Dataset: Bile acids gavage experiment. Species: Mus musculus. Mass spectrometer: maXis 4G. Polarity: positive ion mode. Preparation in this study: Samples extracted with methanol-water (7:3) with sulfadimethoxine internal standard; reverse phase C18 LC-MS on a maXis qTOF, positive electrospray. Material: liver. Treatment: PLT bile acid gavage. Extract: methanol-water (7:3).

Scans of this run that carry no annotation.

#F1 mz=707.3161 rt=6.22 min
> 30 %:
166.051	184.075	206.100	214.072	361.272	385.275	487.226	503.185	505.235	604.300	606.252	624.292	644.004	652.318	674.300	688.354	689.339	692.318
5–30 %:
196.063	232.079	290.045	308.044	326.050	548.271	590.283	605.312	625.285	670.353

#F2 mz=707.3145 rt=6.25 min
> 30 %:
166.048	184.075	186.078	196.058	214.073	232.081	308.047	361.282	498.215	505.235	548.271	674.301	692.308
5–30 %:
150.053	220.033	246.091	250.051	481.496	504.167	533.043	604.303	607.267	624.276	636.279	644.010	648.272	654.293	675.297

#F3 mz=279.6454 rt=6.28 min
> 30 %:
125.003	184.075	240.099
5–30 %:
86.101	98.988	104.111	172.955	180.957	181.028	185.075	190.965	198.971	216.978	228.979
≤ 5 %:
105.112	112.997	128.990	131.003	136.933	139.035	146.998	149.015	154.943	162.952	217.983	241.099	257.106	258.043

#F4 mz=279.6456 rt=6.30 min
> 30 %:
125.004	184.074	240.099
5–30 %:
86.101	104.112	136.935	149.015	162.948	172.953	181.028	185.078	190.965	198.969	216.981	228.979	257.107
≤ 5 %:
98.989	105.115	112.997	131.005	147.001	165.008	167.024	180.959	192.956	203.938	246.988	258.038

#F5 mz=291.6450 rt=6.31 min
> 30 %:
125.004	184.075	216.978	240.101
5–30 %:
86.100	104.112	112.997	136.934	162.948	180.962	181.028	190.965	198.968	228.980	229.076
≤ 5 %:
119.089	126.009	131.003	141.025	149.016	166.064	172.957	185.079	202.046	210.970	217.992	241.103	246.991

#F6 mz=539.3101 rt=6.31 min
> 30 %:
146.984	184.074	337.271	483.246
5–30 %:
104.111	240.098	359.255	484.248
≤ 5 %:
86.106	164.996	184.044	338.273	360.269	481.234	497.194	521.207

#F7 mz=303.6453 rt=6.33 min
> 30 %:
104.111	125.004	184.074	216.979	240.099
5–30 %:
86.101	112.998	136.933	149.013	155.041	166.065	172.954	181.027	190.963	198.966	209.049	210.968	215.057	227.060	228.978	249.082	267.093
≤ 5 %:
91.060	97.971	167.023	192.960	246.989	255.092

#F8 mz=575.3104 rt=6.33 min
> 30 %:
104.111	184.076	240.100
5–30 %:
86.100	105.114	146.986	185.081	187.081	241.105	361.273	367.195	385.269	386.281	387.278	479.181	497.193	498.197	503.183	507.245	521.193	531.251	566.315	575.315
≤ 5 %:
203.175	314.070	361.209	494.315	522.196

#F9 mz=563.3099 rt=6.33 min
> 30 %:
146.984	184.074	507.245
5–30 %:
86.101	104.109	164.993	240.099	361.273	383.254	473.198	508.252
≤ 5 %:
123.088	129.056	203.180	337.268	362.274	384.269	474.200	483.244	497.196	503.184	521.191

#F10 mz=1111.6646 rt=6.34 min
> 30 %:
184.075	544.336	566.326	568.335	590.315
5–30 %:
104.111	185.077	520.342	531.258	542.320	543.321	544.248	545.340	567.318	569.338	591.323	638.328	1109.655	1111.675
≤ 5 %:
187.077	338.280	439.179	508.271	568.259	570.343	591.035	605.419	678.288

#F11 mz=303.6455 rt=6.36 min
> 30 %:
184.075	190.963
5–30 %:
79.059	95.090	104.111	105.074	106.089	106.121	125.003	136.933	154.942	172.955	181.023	185.078	192.957	198.965	211.061	216.982	228.977	240.025	240.096	246.985
≤ 5 %:
115.984	117.071	157.102	218.982	234.079	249.077

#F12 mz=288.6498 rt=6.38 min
> 30 %:
184.073
5–30 %:
86.101	95.090	102.094	104.109	125.003	131.002	133.106	138.984	149.015	154.943	163.017	167.000	169.023	185.081	188.927	214.939	216.978	228.976	237.991	240.102	246.983	252.954	255.066	256.004	258.000	270.019	274.020
